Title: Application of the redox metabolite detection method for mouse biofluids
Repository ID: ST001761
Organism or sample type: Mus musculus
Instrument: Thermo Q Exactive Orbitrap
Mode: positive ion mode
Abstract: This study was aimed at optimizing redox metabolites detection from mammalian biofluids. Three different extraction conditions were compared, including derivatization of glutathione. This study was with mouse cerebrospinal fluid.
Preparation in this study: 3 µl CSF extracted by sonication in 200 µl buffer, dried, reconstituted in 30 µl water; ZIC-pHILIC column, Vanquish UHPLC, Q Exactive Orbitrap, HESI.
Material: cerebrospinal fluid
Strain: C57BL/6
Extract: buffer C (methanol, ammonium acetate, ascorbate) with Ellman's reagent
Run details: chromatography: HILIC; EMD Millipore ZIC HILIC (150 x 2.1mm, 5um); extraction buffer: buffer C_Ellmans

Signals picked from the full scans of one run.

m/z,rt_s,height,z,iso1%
90.091,214,2.7e4,-,-
383.329,214,2.3e4,-,-
280.161,214,2.2e4,-,-
445.734,216,4.8e4,-,-
440.943,216,4.1e4,-,-
180.110,216,2.9e4,-,-
217.107,216,2.4e4,-,-
446.028,217,9.2e4,-,-
473.319,217,5.2e4,-,-
284.330,217,3.8e4,-,-
663.452,217,3.0e4,-,-
304.204,217,2.2e4,-,-
149.071,219,9.9e4,-,-
211.169,219,3.2e4,-,-
446.083,219,3.1e4,-,-
372.318,219,2.6e4,-,-
183.138,219,2.2e4,-,-
277.236,219,2.1e4,-,-
445.719,220,5.1e4,-,-
448.348,220,2.7e4,-,-
490.400,220,2.6e4,-,-
186.089,220,2.5e4,-,-
654.565,220,2.5e4,-,-
473.103,220,2.4e4,-,-
186.185,222,3.2e4,-,-
832.239,222,2.4e4,-,-
841.947,223,8.6e4,1,36
100.039,223,5.9e4,-,-
154.061,223,4.4e4,-,-
535.264,223,4.2e4,-,-
236.059,223,2.8e4,-,-
405.300,223,2.8e4,-,-
334.337,223,2.5e4,-,-
120.089,223,1.9e4,-,-
226.074,224,4.0e4,-,-
233.174,224,2.7e4,-,-
160.120,224,2.7e4,-,-
229.085,224,2.4e4,-,-
138.055,224,2.2e4,-,-
142.086,226,2.9e4,-,-
319.283,226,2.7e4,-,-
809.739,226,2.0e4,-,-
127.086,227,6.0e4,-,-
252.122,227,3.3e4,-,-
150.055,227,2.9e4,-,-
493.978,227,2.5e4,-,-
410.187,227,2.5e4,-,-
450.972,229,4.0e4,-,-
418.931,229,3.3e4,-,-
332.005,229,2.9e4,-,-
158.190,229,2.9e4,-,-
792.705,229,2.4e4,-,-
136.076,229,2.2e4,-,-
373.015,230,3.0e4,-,-
752.513,230,2.7e4,-,-
686.198,230,2.6e4,-,-
87.044,230,2.0e4,-,-
145.985,230,1.9e4,-,-
533.388,232,4.1e4,-,-
220.182,232,3.4e4,-,-
168.065,232,3.2e4,-,-
333.299,232,2.7e4,-,-
186.149,232,2.5e4,-,-
475.318,232,2.5e4,-,-
169.086,232,2.3e4,-,-
364.136,232,1.9e4,-,-
413.782,233,7.1e4,-,-
131.034,233,4.0e4,-,-
157.122,233,2.5e4,-,-
189.148,233,2.4e4,-,-
251.070,233,2.3e4,-,-
287.221,235,3.5e4,-,-
167.154,235,2.7e4,-,-
171.185,235,2.5e4,-,-
141.138,235,1.9e4,-,-
79.021,236,2.4e4,-,-
131.107,236,1.9e4,-,-
171.076,238,6.8e4,-,-
127.112,238,2.8e4,-,-
200.201,238,2.5e4,-,-
413.952,239,4.9e4,-,-
304.204,239,2.2e4,-,-
288.253,239,1.9e4,-,-
173.153,241,3.4e4,-,-
258.080,241,2.7e4,-,-
278.268,241,2.3e4,-,-
155.047,241,1.6e4,-,-
413.773,242,6.8e4,-,-
414.100,242,6.3e4,-,-
621.438,242,4.1e4,-,-
193.122,242,3.4e4,-,-
417.040,242,2.9e4,-,-
197.153,242,2.7e4,-,-
329.014,242,2.3e4,-,-
268.190,242,2.2e4,-,-
214.252,242,2.1e4,-,-
337.142,243,3.3e4,-,-
448.348,243,3.0e4,-,-
334.337,243,2.8e4,-,-
236.112,243,2.8e4,-,-
